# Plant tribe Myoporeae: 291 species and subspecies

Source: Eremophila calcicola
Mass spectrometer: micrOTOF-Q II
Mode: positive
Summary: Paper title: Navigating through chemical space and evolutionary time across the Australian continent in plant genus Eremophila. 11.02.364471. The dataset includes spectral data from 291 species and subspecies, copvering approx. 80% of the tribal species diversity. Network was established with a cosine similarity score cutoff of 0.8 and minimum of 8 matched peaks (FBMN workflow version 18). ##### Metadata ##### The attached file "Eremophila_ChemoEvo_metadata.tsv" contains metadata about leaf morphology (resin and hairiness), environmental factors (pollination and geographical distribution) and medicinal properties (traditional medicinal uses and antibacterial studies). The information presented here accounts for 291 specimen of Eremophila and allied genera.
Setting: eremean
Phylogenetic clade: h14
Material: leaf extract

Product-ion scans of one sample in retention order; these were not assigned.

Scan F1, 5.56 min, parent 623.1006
major [>50%] | 271.0610
moderate [10-50%] | 272.0609
minor [<10%] | 448.0997 / 447.0872 / 273.0674 / 163.0572

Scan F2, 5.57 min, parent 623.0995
major [>50%] | 271.0611
moderate [10-50%] | 447.1006 / 272.0657
minor [<10%] | 448.1143 / 447.1732 / 273.0713 / 273.0447 / 163.0334 / 131.0489

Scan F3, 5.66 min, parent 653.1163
major [>50%] | 301.0692
moderate [10-50%] | 302.0725
minor [<10%] | 478.0903 / 477.1602 / 477.0868 / 325.1383 / 303.0740

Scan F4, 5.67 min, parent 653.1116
major [>50%] | 301.0708
moderate [10-50%] | 302.0740
minor [<10%] | 479.2112 / 478.1043 / 477.0956 / 303.0721 / 302.1761

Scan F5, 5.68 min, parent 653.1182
major [>50%] | 301.0716
moderate [10-50%] | 302.0729
minor [<10%] | 477.0949 / 303.0684 / 113.0319

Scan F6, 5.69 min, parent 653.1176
major [>50%] | 301.0691
moderate [10-50%] | 477.1085 / 302.0749
minor [<10%] | 478.0926 / 135.0392

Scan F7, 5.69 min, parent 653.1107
major [>50%] | 301.0711
moderate [10-50%] | 477.1147 / 302.0697
minor [<10%] | 478.1074 / 303.1372 / 301.1801 / 147.1084

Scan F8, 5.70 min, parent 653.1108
major [>50%] | 301.0701
moderate [10-50%] | 477.0964 / 302.0730
minor [<10%] | 477.1980 / 343.0757 / 303.0747 / 141.0187

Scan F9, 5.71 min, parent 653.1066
major [>50%] | 301.0692
moderate [10-50%] | 477.1043 / 302.0753
minor [<10%] | 478.1078 / 303.0725

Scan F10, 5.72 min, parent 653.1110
major [>50%] | 301.0691
moderate [10-50%] | 302.0725
minor [<10%] | 478.1058 / 477.1038 / 303.0779

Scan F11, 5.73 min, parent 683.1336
major [>50%] | 331.0815
moderate [10-50%] | 683.1427 / 332.0845
minor [<10%] | 507.1266 / 460.6624 / 358.1439

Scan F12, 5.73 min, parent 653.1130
major [>50%] | 301.0709
moderate [10-50%] | 477.1012 / 302.0750
minor [<10%] | 478.1016 / 303.0724

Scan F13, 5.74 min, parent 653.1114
major [>50%] | 301.0713
moderate [10-50%] | 302.0739
minor [<10%] | 478.1082 / 477.0987

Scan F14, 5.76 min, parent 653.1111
major [>50%] | 301.0721
moderate [10-50%] | 477.1006 / 302.0727
minor [<10%] | 478.1097 / 303.0770

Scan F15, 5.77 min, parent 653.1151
major [>50%] | 301.0694
moderate [10-50%] | 302.0736
minor [<10%] | 478.1023 / 477.1035

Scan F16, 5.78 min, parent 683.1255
major [>50%] | 331.0825
moderate [10-50%] | 332.0829
minor [<10%] | 508.1145 / 507.1139 / 333.0774 / 331.2763 / 331.1855 / 103.0506

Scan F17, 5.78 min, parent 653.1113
major [>50%] | 301.0706
moderate [10-50%] | 302.0751
minor [<10%] | 478.1175 / 477.1013 / 303.0722

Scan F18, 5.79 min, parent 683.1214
major [>50%] | 331.0808
moderate [10-50%] | 507.1088 / 332.0847
minor [<10%] | 508.0832 / 333.1470 / 315.0467

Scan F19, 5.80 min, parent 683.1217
major [>50%] | 331.0806
moderate [10-50%] | 332.0843
minor [<10%] | 507.1126 / 333.0865

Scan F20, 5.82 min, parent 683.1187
major [>50%] | 331.0810
moderate [10-50%] | 332.0815
minor [<10%] | 508.1157 / 507.1197 / 333.0792

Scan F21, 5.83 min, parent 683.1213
major [>50%] | 331.0812
moderate [10-50%] | 332.0846
minor [<10%] | 508.1208 / 507.1167 / 333.0885

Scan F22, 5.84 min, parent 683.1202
major [>50%] | 331.0807
moderate [10-50%] | 332.0839
minor [<10%] | 508.1263 / 507.1127 / 333.0860

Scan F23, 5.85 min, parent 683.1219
major [>50%] | 331.0812
moderate [10-50%] | 332.0819
minor [<10%] | 508.1065 / 507.1138 / 333.0826

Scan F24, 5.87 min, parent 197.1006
major [>50%] | 133.1012 / 107.0850 / 105.0695
moderate [10-50%] | 179.1066 / 137.0903 / 135.1163 / 123.0444 / 119.0831 / 119.0494 / 109.1013 / 95.0485 / 93.0693 / 91.0544 / 77.0379

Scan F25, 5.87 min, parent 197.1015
major [>50%] | 133.1001 / 107.0864 / 105.0683
moderate [10-50%] | 179.1059 / 161.0949 / 109.1004 / 109.0655 / 95.0491 / 93.0713 / 91.0530 / 81.0703
minor [<10%] | 119.0854 / 79.0533 / 67.0551

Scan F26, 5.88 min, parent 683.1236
major [>50%] | 331.0804
moderate [10-50%] | 332.0856
minor [<10%] | 508.1261 / 507.1063 / 333.0801

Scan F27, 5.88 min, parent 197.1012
major [>50%] | 133.1003 / 107.0854
moderate [10-50%] | 179.1082 / 161.0967 / 135.1175 / 123.1168 / 109.1038 / 105.0695 / 93.0702 / 91.0548 / 79.0553
minor [<10%] | 109.0654 / 95.0497 / 81.0695

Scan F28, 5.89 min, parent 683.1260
major [>50%] | 331.0811
moderate [10-50%] | 507.1190 / 332.0814
minor [<10%] | 508.1153 / 333.0840

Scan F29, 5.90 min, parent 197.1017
major [>50%] | 133.1022 / 107.0850 / 105.0691
moderate [10-50%] | 179.1073 / 161.0927 / 135.1149 / 134.1037 / 119.0839 / 109.1036 / 93.0706 / 91.0542 / 79.0540 / 77.0403
minor [<10%] | 81.0696

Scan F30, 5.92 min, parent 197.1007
major [>50%] | 133.1013 / 107.0859 / 105.0699 / 93.0697 / 91.0544
moderate [10-50%] | 179.1081 / 161.0952 / 135.1170 / 134.1019 / 119.0852 / 95.0505 / 81.0688 / 77.0381 / 67.0540

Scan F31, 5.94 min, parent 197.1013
major [>50%] | 133.1015 / 107.0859 / 105.0694
moderate [10-50%] | 179.1084 / 161.0966 / 135.1153 / 123.1153 / 119.0846 / 109.0977 / 93.0710 / 91.0526 / 81.0696 / 79.0531 / 77.0381

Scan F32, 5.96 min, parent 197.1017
major [>50%] | 133.1000 / 107.0855 / 105.0701
moderate [10-50%] | 179.1076 / 161.0966 / 135.1169 / 134.1015 / 119.0855 / 93.0693 / 91.0542 / 81.0706 / 77.0380
minor [<10%] | 119.0498 / 109.1045

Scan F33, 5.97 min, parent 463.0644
major [>50%] | 287.0580
moderate [10-50%] | 288.0559 / 257.0388
minor [<10%] | 397.3277 / 287.1607 / 179.0737

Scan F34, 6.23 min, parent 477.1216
major [>50%] | 163.0389
moderate [10-50%] | 325.0860 / 181.0475 / 145.0229
minor [<10%] | 232.1994 / 229.1104 / 164.0408 / 153.0598 / 137.0744 / 97.0272

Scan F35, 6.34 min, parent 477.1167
major [>50%] | 163.0389
moderate [10-50%] | 325.0909 / 164.0421
minor [<10%] | 326.0924 / 307.0786 / 181.0492 / 153.0552 / 145.0301 / 135.0435 / 127.0379 / 123.0415 / 99.0434 / 97.0276

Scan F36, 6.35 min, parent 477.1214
major [>50%] | 163.0383
moderate [10-50%] | 325.0948 / 97.0285
minor [<10%] | 307.0793 / 181.0479 / 164.0439 / 153.0551 / 135.0439 / 127.0361 / 123.0443 / 117.0407 / 69.0336

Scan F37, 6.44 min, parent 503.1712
major [>50%] | 137.0600
moderate [10-50%] | 323.1231 / 311.1261 / 291.1002 / 279.1015 / 175.0764 / 163.0774 / 138.0631 / 85.0278
minor [<10%] | 312.1288 / 292.1188 / 201.0879 / 176.0738 / 127.0395

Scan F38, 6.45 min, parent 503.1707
major [>50%] | 175.0742 / 137.0605
moderate [10-50%] | 324.1278 / 323.1278 / 312.1307 / 311.1280 / 292.1069 / 291.0988 / 279.0995 / 161.0592 / 138.0598 / 127.0404 / 85.0276
minor [<10%] | 176.0778

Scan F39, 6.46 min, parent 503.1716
major [>50%] | 175.0744 / 137.0608
moderate [10-50%] | 323.1261 / 311.1247 / 291.0988 / 279.1056 / 187.0759 / 161.0609 / 85.0276
minor [<10%] | 312.1329 / 251.1053 / 199.0783 / 163.0725 / 127.0354

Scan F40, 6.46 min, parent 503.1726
major [>50%] | 137.0612
moderate [10-50%] | 323.1302 / 312.1293 / 311.1285 / 291.1005 / 279.0995 / 199.0772 / 187.0758 / 175.0740 / 161.0616 / 97.0268 / 85.0275
minor [<10%] | 145.0514 / 127.0369

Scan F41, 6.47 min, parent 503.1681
major [>50%] | 311.1250 / 175.0740 / 137.0608
moderate [10-50%] | 323.1266 / 312.1287 / 292.1075 / 291.1010 / 280.0995 / 279.1023 / 187.0802 / 161.0615 / 97.0295 / 85.0285
minor [<10%] | 199.0746

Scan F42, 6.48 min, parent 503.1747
major [>50%] | 175.0751 / 137.0587
moderate [10-50%] | 323.1242 / 311.1261 / 292.1070 / 291.0994 / 279.1059 / 199.0806 / 163.0765 / 127.0480 / 85.0280
minor [<10%] | 324.1277 / 312.1215 / 145.0508

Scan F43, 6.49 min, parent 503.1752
major [>50%] | 137.0597
moderate [10-50%] | 323.1285 / 311.1298 / 291.1045 / 279.1049 / 175.0763 / 163.0712 / 161.0574 / 85.0288
minor [<10%] | 324.1328 / 251.1129 / 199.0814 / 145.0515 / 69.0337

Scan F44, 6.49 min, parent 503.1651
major [>50%] | 137.0589
moderate [10-50%] | 323.1322 / 311.1269 / 291.1018 / 279.0963 / 175.0753 / 163.0724 / 161.0602 / 138.0652 / 85.0279
minor [<10%] | 324.1328 / 312.1288 / 251.1056 / 97.0279

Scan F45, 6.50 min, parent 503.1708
major [>50%] | 175.0757 / 137.0597
moderate [10-50%] | 323.1260 / 312.1334 / 311.1261 / 291.1005 / 279.0998 / 251.1087 / 199.0738 / 187.0779 / 163.0781 / 161.0600 / 138.0594 / 85.0291

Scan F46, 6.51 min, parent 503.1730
major [>50%] | 323.1281 / 175.0740 / 137.0597
moderate [10-50%] | 324.1361 / 312.1297 / 311.1307 / 292.1044 / 291.1058 / 279.1011 / 199.0781 / 187.0752 / 163.0777 / 161.0579 / 85.0276

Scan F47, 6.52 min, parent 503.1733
major [>50%] | 311.1250 / 175.0751 / 137.0592
moderate [10-50%] | 323.1250 / 292.1082 / 291.0980 / 279.1014 / 199.0768 / 163.0752 / 161.0602 / 138.0661 / 127.0397 / 85.0308
minor [<10%] | 324.1301

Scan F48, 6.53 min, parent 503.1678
major [>50%] | 175.0740 / 137.0600
moderate [10-50%] | 324.1265 / 323.1284 / 312.1312 / 311.1256 / 291.1031 / 279.1046 / 199.0786 / 187.0719 / 145.0574 / 138.0660 / 85.0285
minor [<10%] | 161.0586

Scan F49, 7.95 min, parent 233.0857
major [>50%] | 87.0081
moderate [10-50%] | 83.0850 / 68.9972
minor [<10%] | 135.0850 / 131.0873 / 101.0913 / 88.0173

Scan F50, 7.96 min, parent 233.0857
major [>50%] | 87.0076
moderate [10-50%] | 83.0845 / 68.9964
minor [<10%] | 119.1027 / 115.0814 / 88.0087 / 73.0328 / 71.0577 / 69.0697

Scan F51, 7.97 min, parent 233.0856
major [>50%] | 87.0076
moderate [10-50%] | 83.0836 / 68.9961
minor [<10%] | 173.1026 / 161.0877 / 159.1088 / 159.0769 / 148.1409 / 147.1021 / 145.0623 / 119.0906 / 101.0953 / 88.0106 / 69.0677

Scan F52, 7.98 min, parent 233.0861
major [>50%] | 87.0078
moderate [10-50%] | 83.0850 / 69.0003
minor [<10%] | 177.0957 / 173.1044 / 129.0756 / 101.0970 / 88.0099

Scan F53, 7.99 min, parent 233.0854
major [>50%] | 87.0080
moderate [10-50%] | 83.0853 / 68.9966
minor [<10%] | 109.0771 / 101.1000 / 89.0100 / 88.0075 / 73.0629 / 69.0713

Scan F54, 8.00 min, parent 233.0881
major [>50%] | 87.0073
moderate [10-50%] | 83.0848 / 68.9974
minor [<10%] | 178.0683 / 159.1038 / 89.0130 / 88.0089 / 84.0863 / 69.0706

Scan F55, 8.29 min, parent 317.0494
major [>50%] | 302.0424
moderate [10-50%] | 303.0426 / 288.0539 / 274.0543

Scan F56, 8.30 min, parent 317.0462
major [>50%] | 302.0453
moderate [10-50%] | 303.0460 / 274.0446

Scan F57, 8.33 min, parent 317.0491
major [>50%] | 302.0439
moderate [10-50%] | 303.0804 / 274.0565 / 205.1458

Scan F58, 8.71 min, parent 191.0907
major [>50%] | 121.0642
moderate [10-50%] | 158.0750 / 155.0828 / 135.0804 / 135.0448
minor [<10%] | 173.1015 / 145.1006 / 130.0842 / 117.0685 / 105.0682 / 93.0731 / 91.0517 / 83.0603 / 77.0360

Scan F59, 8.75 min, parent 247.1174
major [>50%] | 205.1217 / 187.1104
moderate [10-50%] | 214.0935 / 211.1116 / 190.0984 / 188.1096 / 183.1179 / 177.1076 / 172.0867 / 169.0968 / 163.0765 / 159.1171 / 159.0798 / 145.0636

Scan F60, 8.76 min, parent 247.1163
major [>50%] | 205.1232 / 187.1116
moderate [10-50%] | 214.0931 / 211.1114 / 188.1138 / 183.1146 / 177.0913 / 175.0758 / 172.0854 / 168.0952 / 163.0747 / 159.1165 / 159.0807 / 145.0651
